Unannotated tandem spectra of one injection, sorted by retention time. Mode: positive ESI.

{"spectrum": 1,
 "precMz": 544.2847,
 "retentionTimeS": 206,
 "m_z": [116.0732, 130.0889, 136.0744, 146.0582, 159.0913, 171.1162, 173.1297, 181.0935, 183.1113, 185.0972, 188.0714, 189.0760, 197.1300, 201.1269, 202.1241, 204.1363, 205.0977, 227.1041],
 "rel_int": [22, 6, 6, 17, 4, 7, 19, 4, 6, 6, 100, 16, 10, 15, 4, 7, 8, 8]}

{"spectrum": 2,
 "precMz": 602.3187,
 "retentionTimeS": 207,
 "m_z": [86.0992, 115.0484, 157.1001, 157.1332, 187.0747, 187.1434, 188.0710, 201.0879, 214.1199, 217.0772, 231.0978, 244.0967, 258.1105, 270.1128, 315.1318, 315.1717, 369.1784, 414.1981],
 "rel_int": [34, 20, 28, 19, 61, 20, 73, 36, 60, 20, 21, 76, 46, 42, 100, 48, 24, 24]}

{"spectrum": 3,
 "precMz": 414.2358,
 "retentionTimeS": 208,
 "m_z": [86.0954, 116.0727, 143.1154, 156.0777, 159.0778, 169.1360, 171.1098, 173.1317, 181.0993, 185.0926, 185.1631, 186.0899, 197.1285, 199.1064, 199.1793, 201.1280, 229.1554, 280.1700],
 "rel_int": [17, 30, 23, 25, 17, 39, 28, 21, 86, 17, 18, 18, 21, 30, 24, 17, 100, 22]}

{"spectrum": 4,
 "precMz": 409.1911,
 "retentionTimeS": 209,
 "m_z": [118.0639, 120.0819, 130.0630, 132.0812, 136.0748, 144.0799, 146.0600, 159.0940, 160.0829, 167.0409, 170.0595, 187.1099, 188.0715, 189.0712, 204.1379, 205.1024, 244.1313, 247.1064],
 "rel_int": [3, 13, 4, 4, 6, 14, 42, 8, 3, 3, 9, 3, 100, 9, 4, 12, 3, 3]}

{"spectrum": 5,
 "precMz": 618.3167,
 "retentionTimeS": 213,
 "m_z": [129.1016, 145.0319, 172.0723, 177.0559, 178.0530, 183.1485, 187.1100, 188.0720, 201.1276, 243.1377, 331.9607, 359.1741, 388.1550, 413.9839, 475.9937, 477.9940, 540.0134, 558.0272],
 "rel_int": [12, 11, 12, 100, 12, 11, 24, 11, 11, 18, 14, 11, 14, 13, 18, 16, 67, 16]}

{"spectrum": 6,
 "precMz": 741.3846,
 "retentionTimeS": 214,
 "m_z": [129.1016, 183.1472, 188.0734, 204.1355, 205.0968, 211.1471, 213.0852, 230.1134, 231.0994, 302.1352, 325.1889, 326.1922, 396.2254, 440.2513, 512.2808, 609.2888, 626.3181, 741.3844],
 "rel_int": [19, 36, 33, 22, 23, 27, 21, 36, 38, 59, 100, 22, 23, 99, 28, 25, 41, 54]}

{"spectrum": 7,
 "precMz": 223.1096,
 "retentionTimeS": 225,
 "m_z": [83.0646, 84.0763, 86.0523, 93.0292, 103.0569, 104.0594, 108.9533, 110.0736, 120.0830, 121.0882, 131.0504, 146.0985, 149.0547, 162.9927, 163.9679, 175.0623, 175.1010, 199.0475],
 "rel_int": [6, 9, 10, 6, 76, 10, 6, 8, 100, 7, 7, 6, 6, 11, 7, 8, 8, 6]}

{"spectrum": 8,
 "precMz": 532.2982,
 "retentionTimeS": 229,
 "m_z": [126.0243, 159.1120, 197.1332, 199.1494, 208.0654, 211.1499, 335.2388, 336.2396, 337.2520, 353.2503, 460.2568, 461.2558, 462.2668, 478.2698, 502.2600, 518.2548, 520.2662, 521.2589],
 "rel_int": [100, 33, 34, 25, 59, 29, 83, 30, 28, 52, 31, 32, 30, 51, 27, 26, 24, 23]}

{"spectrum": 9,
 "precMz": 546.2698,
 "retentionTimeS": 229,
 "m_z": [126.0220, 337.2578, 460.2580, 462.2679, 478.2678, 480.2838, 502.2486, 518.2523, 519.2496, 520.2689, 521.2581, 534.2395, 536.2581, 537.2534, 537.7728, 538.2693, 539.2722, 546.2710],
 "rel_int": [16, 14, 14, 18, 13, 13, 23, 15, 15, 41, 16, 12, 41, 25, 11, 59, 35, 100]}

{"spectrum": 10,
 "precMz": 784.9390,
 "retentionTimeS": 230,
 "m_z": [126.0227, 337.2539, 355.2613, 356.2636, 462.2694, 463.2755, 464.2753, 480.2818, 481.2873, 482.2858, 483.2796, 484.2415, 496.2740, 498.2916, 499.2969, 500.2985, 516.3035, 517.3105],
 "rel_int": [8, 5, 4, 1, 32, 8, 3, 100, 29, 10, 2, 1, 1, 17, 4, 1, 3, 1]}

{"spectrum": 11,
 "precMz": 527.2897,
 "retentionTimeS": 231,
 "m_z": [126.0226, 159.1191, 161.1336, 337.2554, 355.2646, 356.2690, 462.2704, 463.2756, 480.2800, 481.2861, 484.2396, 485.2404, 502.2519, 503.2544, 504.2515, 520.2612, 521.2648, 522.2626],
 "rel_int": [82, 10, 10, 25, 44, 12, 68, 23, 46, 11, 31, 13, 57, 23, 18, 100, 50, 31]}

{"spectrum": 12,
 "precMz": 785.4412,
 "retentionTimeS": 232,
 "m_z": [126.0227, 337.2562, 338.2553, 355.2645, 462.2718, 463.2763, 464.2686, 480.2819, 481.2852, 482.2827, 483.2834, 484.2455, 498.2930, 499.2989, 500.2997, 516.3047, 520.2655],
 "rel_int": [4, 4, 1, 3, 24, 9, 2, 100, 31, 9, 2, 1, 16, 6, 1, 3, 2]}

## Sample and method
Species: Mus musculus
Mass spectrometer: maXis
Extract: methanol-water (7:3)
Material: ileum
Background: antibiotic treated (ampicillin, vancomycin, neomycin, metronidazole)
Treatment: gavage of Taurocholic acid
Health: healthy
Method: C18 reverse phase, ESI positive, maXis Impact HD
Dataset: Antibiotic Mice All Tissue
